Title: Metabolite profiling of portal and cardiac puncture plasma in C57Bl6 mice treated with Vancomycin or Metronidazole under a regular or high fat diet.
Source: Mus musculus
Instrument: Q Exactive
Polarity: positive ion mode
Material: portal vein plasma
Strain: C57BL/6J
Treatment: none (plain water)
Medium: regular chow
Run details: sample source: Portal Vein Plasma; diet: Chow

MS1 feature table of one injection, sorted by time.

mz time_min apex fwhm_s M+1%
97.039 3.06 2.7e5 13 -
355.260 3.08 2.8e6 22 26
454.349 3.08 4.5e5 21 -
76.272 3.08 6.9e5 6 -
76.271 3.08 4.3e5 4 -
626.478 3.09 2.2e5 19 -
117.054 3.11 4.4e5 3 -
76.271 3.12 7.2e5 15 -
76.271 3.12 4.6e5 1 -
130.085 3.12 4.5e5 15 -
208.096 3.12 3.8e5 13 -
76.384 3.12 2.5e5 15 -
74.096 3.13 7.3e5 3 -
111.055 3.13 3.0e5 10 -
74.096 3.15 7.2e5 3 -
131.117 3.16 9.1e5 12 -
212.163 3.16 5.7e5 18 17
431.274 3.16 4.1e5 23 -
286.210 3.17 3.8e6 20 15
251.101 3.17 6.9e5 13 16
194.047 3.17 3.8e5 10 -
117.054 3.17 3.6e5 6 -
598.448 3.17 6.5e5 21 -
130.049 3.18 2.3e5 12 -
269.184 3.18 1.9e6 20 -
76.383 3.18 2.9e5 5 -
74.096 3.19 7.4e5 5 -
162.054 3.19 2.1e5 15 -
498.397 3.19 5.4e5 22 -
79.021 3.20 3.3e5 3 -
131.117 3.21 8.6e5 9 -
224.090 3.21 3.1e5 12 -
86.096 3.22 8.8e5 6 -
146.979 3.22 4.0e5 1 -
708.445 3.23 6.9e5 12 39
331.268 3.23 4.5e5 17 -
486.387 3.23 3.3e5 22 -
328.194 3.23 3.3e5 21 -
570.417 3.24 2.0e6 23 33
731.521 3.24 1.0e6 14 44
